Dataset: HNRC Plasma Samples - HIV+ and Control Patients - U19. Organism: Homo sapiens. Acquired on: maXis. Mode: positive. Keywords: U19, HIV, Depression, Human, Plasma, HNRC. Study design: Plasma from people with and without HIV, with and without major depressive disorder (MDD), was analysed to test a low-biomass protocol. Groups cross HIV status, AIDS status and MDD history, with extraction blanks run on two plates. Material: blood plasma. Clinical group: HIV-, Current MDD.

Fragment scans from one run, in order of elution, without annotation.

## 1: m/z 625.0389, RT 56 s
No.	mass/charge	rel. int.
1	623.0317	19
2	622.0289	100
3	558.0171	4
4	540.0071	11
5	477.9899	5
6	475.9951	3
7	455.9883	2
8	393.9712	3

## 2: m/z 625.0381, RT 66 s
No.	mass/charge	rel. int.
1	623.0314	20
2	622.0288	100
3	558.0161	4
4	540.0065	12
5	477.9904	4
6	475.9940	2
7	455.9889	2
8	393.9717	3

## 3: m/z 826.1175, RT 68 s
No.	mass/charge	rel. int.
1	623.0340	15
2	622.0282	100
3	205.0959	9
4	189.0741	3
5	188.0711	33

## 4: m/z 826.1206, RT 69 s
No.	mass/charge	rel. int.
1	644.0193	2
2	624.0303	2
3	623.0316	17
4	622.0280	100
5	209.0799	2
6	206.0988	2
7	205.0980	18
8	188.0699	35
9	146.0625	2

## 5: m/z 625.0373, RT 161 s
No.	mass/charge	rel. int.
1	623.0319	20
2	622.0287	100
3	558.0164	4
4	540.0059	11
5	477.9903	5
6	475.9939	3
7	455.9883	3
8	393.9720	3

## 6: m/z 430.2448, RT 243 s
No.	mass/charge	rel. int.
1	430.2397	6
2	242.1420	7
3	217.1292	15
4	216.1242	100
5	159.0653	36
6	123.1156	11
7	120.0787	4
8	115.0391	13
9	110.0695	5
10	99.0438	6

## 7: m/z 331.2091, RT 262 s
No.	mass/charge	rel. int.
1	331.2103	100
2	329.1917	14
3	256.1154	6
4	255.1137	24
5	228.1228	4
6	227.1207	6
7	214.1080	4
8	199.1213	6
9	191.0814	4
10	148.0737	4

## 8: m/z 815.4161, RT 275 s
No.	mass/charge	rel. int.
1	815.4147	100
2	806.9060	19
3	714.3940	16
4	540.2444	18
5	522.2367	25
6	427.1566	34
7	409.1486	20
8	340.1258	26
9	322.1166	26
10	110.0709	53

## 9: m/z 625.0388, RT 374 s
No.	mass/charge	rel. int.
1	623.0319	20
2	622.0291	100
3	558.0169	4
4	540.0066	13
5	477.9903	4
6	475.9942	3
7	393.9716	2

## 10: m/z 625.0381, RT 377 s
No.	mass/charge	rel. int.
1	623.0313	20
2	622.0290	100
3	558.0177	4
4	540.0059	12
5	477.9904	4
6	393.9717	3

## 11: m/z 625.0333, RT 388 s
No.	mass/charge	rel. int.
1	623.0323	21
2	622.0287	100
3	558.0176	4
4	540.0070	12
5	477.9904	4
6	475.9957	2
7	455.9884	2
8	393.9737	3

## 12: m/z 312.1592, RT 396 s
No.	mass/charge	rel. int.
1	227.0716	39
2	199.0769	21
3	198.0649	12
4	197.0602	31
5	170.0703	17
6	169.0655	100
7	149.0598	12
8	142.0743	14
9	141.0698	71
10	131.0502	19

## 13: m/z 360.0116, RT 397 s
No.	mass/charge	rel. int.
1	268.1483	14
2	250.1581	21
3	198.0788	5
4	197.0741	32
5	171.0968	16
6	141.0562	12
7	140.0527	100
8	105.0678	5
9	99.9991	5
10	98.0051	29

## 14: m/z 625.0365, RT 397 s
No.	mass/charge	rel. int.
1	623.0318	21
2	622.0285	100
3	558.0175	4
4	540.0065	11
5	477.9904	4
6	475.9935	2
7	455.9901	2
8	393.9717	3

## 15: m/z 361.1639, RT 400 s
No.	mass/charge	rel. int.
1	359.2227	8
2	268.1705	10
3	250.1583	17
4	197.0752	35
5	195.0598	11
6	171.0955	22
7	140.0533	100
8	138.0376	23
9	98.0054	67
10	70.9936	7

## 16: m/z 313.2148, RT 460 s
No.	mass/charge	rel. int.
1	313.2141	100
2	107.0855	8

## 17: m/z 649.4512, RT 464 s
No.	mass/charge	rel. int.
1	649.4504	100
2	622.0209	3

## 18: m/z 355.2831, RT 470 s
No.	mass/charge	rel. int.
1	355.2796	100
2	149.0635	6
3	117.0709	6
4	109.0999	6
5	99.0617	9
6	93.0699	6

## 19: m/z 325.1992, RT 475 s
No.	mass/charge	rel. int.
1	325.1985	79
2	323.2033	3
3	269.1368	10
4	187.2299	7
5	186.2221	100
6	184.2072	17
7	123.0788	3
8	97.0483	3
9	95.0170	4
10	85.1022	3

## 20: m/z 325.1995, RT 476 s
No.	mass/charge	rel. int.
1	325.1985	100
2	323.2492	5
3	269.1375	7
4	187.2257	15
5	186.2214	55
6	184.2076	6
7	123.1202	2
8	107.0508	3
9	95.0141	3
10	77.0054	5

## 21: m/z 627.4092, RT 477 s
No.	mass/charge	rel. int.
1	625.3298	26
2	625.0342	13
3	624.3281	5
4	624.0323	100
5	623.0331	5
6	542.0110	18
7	395.9706	4
8	326.2004	10
9	325.1989	89
10	311.2560	5

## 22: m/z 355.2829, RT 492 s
No.	mass/charge	rel. int.
1	355.2826	100
2	317.1808	6
3	304.1877	6
4	303.1857	45
5	285.1748	17
6	267.1647	15
7	147.1181	5
8	109.1003	7
9	91.0525	7

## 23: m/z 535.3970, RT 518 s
No.	mass/charge	rel. int.
1	535.3964	33
2	533.3890	11
3	417.3289	6
4	363.1667	6
5	340.2549	28
6	339.2505	100
7	308.1141	5
8	283.2045	5
9	105.0701	7
10	80.9476	6

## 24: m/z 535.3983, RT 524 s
No.	mass/charge	rel. int.
1	535.3939	18
2	533.3877	7
3	351.1368	3
4	341.2633	3
5	340.2559	27
6	339.2506	100
7	329.0942	3
8	255.1604	3
9	237.1472	4
10	145.1027	3

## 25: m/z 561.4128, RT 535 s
No.	mass/charge	rel. int.
1	561.4140	100
2	559.4026	15
3	559.1316	53
4	525.2999	3
5	339.2550	8
6	337.2282	4
7	301.2113	4
8	135.1165	3

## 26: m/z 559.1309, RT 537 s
No.	mass/charge	rel. int.
1	559.1320	100
2	357.0689	13
3	301.0621	5
4	300.0648	5
5	299.0605	5
6	287.0064	6
7	281.1743	5
8	227.0383	5
9	225.0605	6
10	223.0649	8

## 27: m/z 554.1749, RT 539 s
No.	mass/charge	rel. int.
1	552.6381	26
2	551.6323	82
3	550.6324	21
4	356.0722	29
5	355.0705	100
6	299.0633	70
7	285.0116	56
8	281.0485	21
9	225.0453	34
10	223.0646	76

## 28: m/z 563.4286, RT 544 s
No.	mass/charge	rel. int.
1	563.4304	48
2	561.4114	33
3	561.1323	12
4	560.1284	11
5	340.2560	20
6	339.2495	100
7	337.2382	5
8	247.1680	14
9	135.1184	6
10	123.1190	5

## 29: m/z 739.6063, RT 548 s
No.	mass/charge	rel. int.
1	385.2364	17
2	383.3034	4
3	382.3013	30
4	381.2986	100
5	381.2408	4

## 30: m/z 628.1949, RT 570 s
No.	mass/charge	rel. int.
1	429.0896	13
2	371.1031	19
3	359.0319	23
4	357.0682	21
5	356.0711	35
6	355.0700	100
7	299.0625	40
8	285.0112	35
9	225.0442	18
10	223.0632	45

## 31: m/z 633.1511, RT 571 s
No.	mass/charge	rel. int.
1	633.1500	100
2	361.0284	4
3	357.0672	16
4	356.0719	8
5	355.0728	9
6	301.0592	5
7	299.0636	6
8	285.0128	4
9	225.0580	7
10	223.0655	8

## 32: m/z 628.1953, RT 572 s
No.	mass/charge	rel. int.
1	359.0284	22
2	357.0704	17
3	356.0711	33
4	355.0699	100
5	299.0644	41
6	285.0109	33
7	281.0498	13
8	266.9980	18
9	225.0425	18
10	223.0646	56

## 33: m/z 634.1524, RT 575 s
No.	mass/charge	rel. int.
1	634.1528	100
2	631.4290	9
3	359.0742	12
4	357.0741	9
5	356.0735	7
6	300.0611	10
7	227.0356	9
8	225.0656	8
9	184.8871	19

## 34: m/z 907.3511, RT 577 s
No.	mass/charge	rel. int.
1	907.3524	100
2	887.3709	1
3	886.3788	1
4	768.2892	1
5	393.1594	1
6	378.9904	1

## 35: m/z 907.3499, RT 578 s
No.	mass/charge	rel. int.
1	907.3519	100

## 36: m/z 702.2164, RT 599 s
No.	mass/charge	rel. int.
1	429.0921	20
2	371.1021	26
3	359.0293	41
4	357.0712	17
5	356.0717	38
6	355.0699	100
7	299.0630	52
8	285.0101	28
9	225.0435	20
10	223.0653	48

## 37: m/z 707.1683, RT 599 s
No.	mass/charge	rel. int.
1	707.1687	100
2	373.0956	6
3	361.0251	7
4	359.0302	5
5	357.0681	16
6	356.0687	8
7	355.0721	10
8	301.0602	6
9	299.0641	6
10	223.0639	7

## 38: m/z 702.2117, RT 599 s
No.	mass/charge	rel. int.
1	429.0911	22
2	371.1018	27
3	359.0293	38
4	357.0698	20
5	356.0717	35
6	355.0705	100
7	299.0618	40
8	285.0107	26
9	225.0440	17
10	223.0638	41

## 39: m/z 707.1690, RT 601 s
No.	mass/charge	rel. int.
1	707.1688	100
2	361.0264	7
3	357.0684	17
4	356.0712	10
5	355.0696	10
6	301.0598	7
7	299.0642	8
8	285.0096	7
9	225.0597	5
10	223.0668	7

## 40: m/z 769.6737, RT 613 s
No.	mass/charge	rel. int.
1	769.6749	100
2	247.0126	16
3	229.0026	26
4	213.0084	16
5	198.9916	9
6	197.0133	14
7	195.9954	8
8	194.9974	10
9	180.9848	10
10	179.0020	12

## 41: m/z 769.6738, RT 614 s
No.	mass/charge	rel. int.
1	769.6733	100
2	449.2973	10
3	435.2877	11
4	267.0908	11
5	247.0129	12
6	228.9994	17
7	213.0068	19
8	198.9904	14
9	197.0128	17
10	179.0019	26

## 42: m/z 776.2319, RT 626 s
No.	mass/charge	rel. int.
1	429.0882	27
2	371.1011	32
3	359.0308	37
4	357.0654	18
5	356.0720	34
6	355.0703	100
7	300.0605	15
8	299.0611	45
9	285.0101	22
10	223.0631	33

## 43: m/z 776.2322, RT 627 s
No.	mass/charge	rel. int.
1	429.0884	22
2	371.1018	34
3	359.0288	39
4	357.0674	19
5	356.0703	33
6	355.0713	100
7	299.0622	45
8	285.0115	19
9	281.0526	14
10	223.0645	32

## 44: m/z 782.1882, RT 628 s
No.	mass/charge	rel. int.
1	782.1901	100
2	373.0980	7
3	358.0688	7
4	357.0725	14
5	356.0714	12
6	355.0692	13
7	301.0632	7
8	300.0666	5
9	299.0685	7
10	223.0656	7

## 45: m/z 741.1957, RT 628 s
No.	mass/charge	rel. int.
1	415.0356	25
2	359.0267	54
3	355.0728	27
4	341.0194	24
5	300.0617	28
6	299.0626	100
7	281.0522	36
8	239.0961	20
9	167.0557	35
10	149.0462	31

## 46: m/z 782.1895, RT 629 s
No.	mass/charge	rel. int.
1	782.1904	100
2	361.0313	10
3	359.0665	9
4	358.0717	12
5	357.0689	20
6	356.0715	13
7	355.0704	17
8	301.0615	12
9	300.0634	10
10	299.0623	11

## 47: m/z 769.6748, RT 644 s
No.	mass/charge	rel. int.
1	769.6708	100
2	267.0902	10
3	229.0016	30
4	214.9864	11
5	213.0088	14
6	198.9909	12
7	197.0116	15
8	194.9940	15
9	179.0023	13
10	164.9840	11

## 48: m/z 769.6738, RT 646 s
No.	mass/charge	rel. int.
1	769.6752	100
2	435.2777	8
3	247.0109	14
4	229.0041	20
5	213.0051	21
6	197.0110	20
7	196.9770	9
8	194.9958	20
9	180.9810	13
10	179.0000	22

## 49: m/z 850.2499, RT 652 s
No.	mass/charge	rel. int.
1	429.0901	27
2	372.1026	16
3	371.1022	37
4	359.0309	27
5	357.0687	22
6	356.0732	27
7	355.0722	100
8	299.0635	31
9	285.0118	16
10	223.0639	27

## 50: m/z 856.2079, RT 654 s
No.	mass/charge	rel. int.
1	856.2065	83
2	373.0973	32
3	372.1021	36
4	361.0256	36
5	358.0700	43
6	357.0696	100
7	356.0724	75
8	355.0707	83
9	299.0605	41
10	223.0639	34

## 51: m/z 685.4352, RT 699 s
No.	mass/charge	rel. int.
1	685.4358	100

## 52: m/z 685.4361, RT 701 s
No.	mass/charge	rel. int.
1	685.4355	100

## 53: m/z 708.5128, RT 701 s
No.	mass/charge	rel. int.
1	664.4531	30
2	663.4539	89
3	609.3948	13
4	608.3930	41
5	607.3918	100
6	552.3314	27
7	551.3287	79
8	496.2731	25
9	495.2681	77
10	439.1987	12

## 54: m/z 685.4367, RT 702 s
No.	mass/charge	rel. int.
1	685.4355	100

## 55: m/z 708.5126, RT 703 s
No.	mass/charge	rel. int.
1	664.4585	38
2	663.4525	82
3	608.3945	51
4	607.3896	100
5	552.3352	26
6	551.3287	95
7	497.2672	12
8	496.2699	33
9	495.2651	77
10	439.2074	14

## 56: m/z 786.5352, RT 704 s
No.	mass/charge	rel. int.
1	664.4470	15
2	663.4503	22
3	608.3925	11
4	607.3950	46
5	552.3347	12
6	551.3294	40
7	496.2738	12
8	495.2686	21
9	124.0863	100
10	122.0945	16

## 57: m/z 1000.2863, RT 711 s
No.	mass/charge	rel. int.
1	445.1210	25
2	430.0903	23
3	429.0894	50
4	372.1021	20
5	371.1006	63
6	359.0266	31
7	357.0690	23
8	356.0721	39
9	355.0705	100
10	299.0620	31

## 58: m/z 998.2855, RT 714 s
No.	mass/charge	rel. int.
1	431.0838	19
2	429.0896	41
3	371.0991	47
4	359.0328	30
5	357.0730	28
6	356.0731	37
7	355.0720	100
8	299.0641	32
9	285.0146	15
10	223.0633	18

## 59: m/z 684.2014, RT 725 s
No.	mass/charge	rel. int.
1	430.0887	27
2	429.0879	68
3	360.0298	34
4	359.0294	100
5	356.0698	26
6	355.0699	51
7	341.0187	39
8	239.0958	48
9	225.0433	41
10	167.0567	31

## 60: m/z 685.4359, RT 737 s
No.	mass/charge	rel. int.
1	685.4384	100
2	683.6262	4
3	429.0959	3
4	293.1716	4
5	277.1016	3
6	239.0954	3
7	237.1117	3
8	226.9523	4
9	181.0869	3
10	158.9667	4

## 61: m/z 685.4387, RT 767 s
No.	mass/charge	rel. int.
1	685.4370	100
2	359.0337	5
3	237.1130	4
4	226.9547	6
5	216.9227	6
6	158.9644	9

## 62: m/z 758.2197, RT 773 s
No.	mass/charge	rel. int.
1	503.1129	27
2	429.0885	26
3	359.0276	41
4	355.0717	32
5	300.0623	31
6	299.0617	100
7	281.0506	27
8	225.0446	24
9	221.0842	27
10	149.0445	28

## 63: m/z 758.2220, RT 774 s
No.	mass/charge	rel. int.
1	415.0380	32
2	359.0294	53
3	355.0707	30
4	300.0637	23
5	299.0623	100
6	281.0530	36
7	239.0948	30
8	225.0426	25
9	167.0557	23
10	149.0448	26

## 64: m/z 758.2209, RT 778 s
No.	mass/charge	rel. int.
1	429.0875	33
2	415.0360	35
3	359.0308	53
4	355.0707	37
5	300.0630	29
6	299.0627	100
7	281.0520	42
8	239.0949	34
9	167.0550	24
10	149.0450	27

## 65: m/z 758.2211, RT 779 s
No.	mass/charge	rel. int.
1	429.0886	33
2	415.0370	36
3	359.0293	60
4	355.0690	39
5	299.0625	100
6	281.0511	36
7	239.0961	41
8	225.0425	33
9	167.0557	30
10	149.0445	30

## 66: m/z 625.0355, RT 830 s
No.	mass/charge	rel. int.
1	623.0319	20
2	622.0288	100
3	558.0176	4
4	540.0061	11
5	477.9902	4
6	475.9945	2
7	393.9718	3
